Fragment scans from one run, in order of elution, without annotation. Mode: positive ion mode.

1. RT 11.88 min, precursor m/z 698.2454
**vs [above 70% of base peak]** 494.2841
**s [30-70%]** 492.2665,226.9500,493.2774,495.2900
**m [10-30%]** 630.2526,135.0035,158.9598,270.9783
**w [below 10%]** 496.2878,494.1918,628.2300,495.1872,493.1850,362.9250,492.1260,562.2853,629.2423,192.0631,631.2354,158.9330,495.0363,176.0679,430.9022,494.1183,560.2478,378.8955

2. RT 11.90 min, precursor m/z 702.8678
**vs [above 70% of base peak]** 226.9512
**m [10-30%]** 158.9633,184.0738
**w [below 10%]** 294.9430,362.9298,495.2872,227.9549,228.9664,298.0325,159.9597,135.0030,335.2229

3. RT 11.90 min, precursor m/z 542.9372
**vs [above 70% of base peak]** 135.0030
**m [10-30%]** 270.9795,200.9553
**w [below 10%]** 134.0191,256.2618,204.9872,226.9539,284.2957,162.0432,136.0062,269.9920,336.9360

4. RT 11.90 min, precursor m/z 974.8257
**vs [above 70% of base peak]** 226.9493
**s [30-70%]** 362.9280,430.9104
**m [10-30%]** 294.9444,498.8972,630.2606,270.9802,566.8970,226.9118,494.2798
**w [below 10%]** 294.9219,495.2856,634.8812,498.8465,135.0007,158.9586,495.2468,631.2134,631.2797,431.9202,633.1425,492.2715,243.9296,404.9185,770.6265,492.2326,227.9613,301.2103,634.8397,493.2752,437.9049,244.9823,228.9595,478.1925,699.2286

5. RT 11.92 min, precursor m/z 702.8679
**vs [above 70% of base peak]** 226.9507
**m [10-30%]** 158.9636,362.9238
**w [below 10%]** 184.0721,294.9373,495.2842,227.9475,430.9225

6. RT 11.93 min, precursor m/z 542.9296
**vs [above 70% of base peak]** 135.0025
**m [10-30%]** 200.9525,270.9746,256.2607
**w [below 10%]** 134.0214,540.5225,136.0041,158.9555,202.9941,271.9856,269.0009

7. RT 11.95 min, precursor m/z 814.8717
**vs [above 70% of base peak]** 270.9763
**s [30-70%]** 135.0007,226.9483
**m [10-30%]** 200.9476,336.9261
**w [below 10%]** 270.9379,294.9456,272.9699,494.2802,227.9576,544.2560,495.2835,474.9264,268.8942,200.8857,134.9668,492.2767,676.6125,445.3181,481.1889,271.9762,338.9727,340.9284,442.9479

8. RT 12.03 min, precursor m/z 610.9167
**vs [above 70% of base peak]** 135.0016
**s [30-70%]** 200.9496,270.9757
**m [10-30%]** 158.9656
**w [below 10%]** 544.2770,135.9946,134.9633,202.9876,336.9426,544.2155,336.9018,98.9947,198.9548,269.9791

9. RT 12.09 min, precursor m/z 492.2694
**vs [above 70% of base peak]** 492.2646
**w [below 10%]** 135.0008,222.9696,218.8836,444.7873,176.9824,375.1875

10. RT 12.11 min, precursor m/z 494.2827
**vs [above 70% of base peak]** 494.2802
**s [30-70%]** 492.2689
**w [below 10%]** 158.9633,162.0470,134.0232,381.2658

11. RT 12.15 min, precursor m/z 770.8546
**vs [above 70% of base peak]** 226.9487
**m [10-30%]** 158.9633,362.9288
**w [below 10%]** 228.9596,430.9120,294.9407,227.9487,294.9042,200.9559,310.9193,270.9874,336.2142,184.0632,584.5360,344.2442,436.0206,362.8743,271.1562,394.8901,159.9655,488.2958,498.8960,647.5956,243.9313,379.9270

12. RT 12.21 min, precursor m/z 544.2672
**vs [above 70% of base peak]** 544.2661
**m [10-30%]** 542.2508
**w [below 10%]** 200.9534,226.9505,158.9618,135.0051,216.9174,487.2589,270.9747,542.1255,461.2679,328.9124,205.0042,146.9834,443.2753,208.8918,364.8860

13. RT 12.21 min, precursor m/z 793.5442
**vs [above 70% of base peak]** 725.5539,666.4790,542.4929,226.9484
**s [30-70%]** 543.4913,726.5522,667.4831,158.9620,146.9799
**m [10-30%]** 336.9237,200.9479,216.9233,542.4258,184.0672,544.2611,727.5419,404.9042
**w [below 10%]** 544.4890,668.4683,362.9292,146.9601,218.9141,317.9051,540.8795,430.9157,352.8809,268.9270,556.8871,284.9075,453.8567,542.2415,658.6081,363.9108,437.2153,519.2922,666.3050

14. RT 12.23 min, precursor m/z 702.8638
**vs [above 70% of base peak]** 226.9492
**s [30-70%]** 184.0711
**m [10-30%]** 158.9623
**w [below 10%]** 362.9242,430.9108,294.9352,227.9526,185.0758

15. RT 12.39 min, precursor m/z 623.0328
**vs [above 70% of base peak]** 623.0364,539.9995
**s [30-70%]** 558.0174,477.9924,475.9944
**m [10-30%]** 393.9665,455.9866,541.0005,413.9746,289.9416,331.9544,290.9281,395.9612,415.9635
**w [below 10%]** 351.9632,457.9899,291.9437,204.9754,373.9688,353.9559,413.9333,416.9531,287.9383,557.9129,352.9459,493.9968,349.9583,309.9482,246.9852,274.9271,478.9943,557.9485,542.0209,247.9265,123.9938,371.9649

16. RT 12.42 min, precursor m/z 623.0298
**vs [above 70% of base peak]** 623.0307,540.0092
**s [30-70%]** 558.0106,477.9883,475.9940,393.9720
**m [10-30%]** 413.9733,455.9946,331.9522,541.0108,415.9732,539.9298
**w [below 10%]** 291.9380,478.9883,292.9238,416.9586,287.9399,353.9459,457.9778,351.9545,290.9298,125.9881,557.9368,289.9411,352.9409,333.9547,371.9739,247.9416,496.0051,373.9597,411.9665,493.9989,309.9440,559.0122,477.9150,269.9380

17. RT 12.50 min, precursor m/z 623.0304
**vs [above 70% of base peak]** 623.0350,540.0067
**s [30-70%]** 477.9895,558.0179
**m [10-30%]** 393.9677,475.9939,455.9870,331.9529,413.9749,415.9690,541.0063
**w [below 10%]** 351.9591,289.9444,457.9854,478.9790,287.9447,559.0297,311.9505,354.9475,416.9578,373.9648,371.9716,204.9771,391.9653,329.9579,268.9867,291.9387,353.9518,414.9727,285.9552,206.9720,395.9660,540.9485,290.9296,333.9454

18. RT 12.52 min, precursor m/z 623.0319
**vs [above 70% of base peak]** 540.0065,623.0332
**s [30-70%]** 477.9890,558.0128
**m [10-30%]** 393.9715,455.9851,475.9892,413.9742,415.9722,541.0150,331.9524
**w [below 10%]** 351.9630,457.9875,289.9385,287.9501,559.0263,478.9858,539.9088,391.9722,395.9650,291.9366,333.9508,349.9644,269.9336,373.9641,329.9570,290.9297,204.9711,311.9481,353.9575,332.9355,352.9432,494.0081,245.9342,496.0003,411.9774

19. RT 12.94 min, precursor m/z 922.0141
**vs [above 70% of base peak]** 922.0126
**w [below 10%]** 301.1449,789.9912,919.7946

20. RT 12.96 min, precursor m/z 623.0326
**vs [above 70% of base peak]** 540.0073,623.0316
**s [30-70%]** 558.0171,477.9875
**m [10-30%]** 475.9947,393.9713,455.9885,413.9765,331.9529,415.9734,541.0093
**w [below 10%]** 351.9580,289.9411,395.9716,269.9344,478.9830,291.9399,457.9870,290.9291,416.9632,559.0164,373.9638,125.9899,353.9546,411.9786,204.9721,352.9488

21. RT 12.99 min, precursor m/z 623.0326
**vs [above 70% of base peak]** 540.0058,623.0324
**s [30-70%]** 477.9902,558.0164
**m [10-30%]** 393.9691,475.9944,455.9859,415.9714,541.0098,413.9736,331.9521,351.9613
**w [below 10%]** 457.9837,289.9382,269.9370,291.9387,287.9494,353.9540,559.0148,395.9704,478.9837,290.9280,125.9906,373.9660,204.9696,414.9612,391.9751,416.9731,247.9312,352.9443,333.9434,329.9591,292.9308,371.9649

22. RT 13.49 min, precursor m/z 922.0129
**vs [above 70% of base peak]** 922.0130
**w [below 10%]** 218.1044

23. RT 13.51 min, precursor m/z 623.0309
**vs [above 70% of base peak]** 540.0065,623.0321
**s [30-70%]** 477.9890,558.0168
**m [10-30%]** 475.9936,393.9695,455.9862,413.9767,415.9708,331.9542,541.0080
**w [below 10%]** 351.9600,289.9401,329.9561,457.9840,287.9482,333.9490,353.9558,395.9613,373.9586,416.9636,309.9492,311.9494,559.0198,274.9271,290.9276,125.9896,352.9459,269.9333,478.9795

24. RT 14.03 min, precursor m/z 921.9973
**vs [above 70% of base peak]** 921.9991
**w [below 10%]** 301.1386

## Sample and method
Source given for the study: animalia
MS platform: maXis
Preparation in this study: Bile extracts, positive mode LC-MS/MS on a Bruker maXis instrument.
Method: positive mode LC-MS/MS, maXis
Material: bile
Project: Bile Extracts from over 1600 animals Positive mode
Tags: Bile Acids, Animals, Bile Salts
Repository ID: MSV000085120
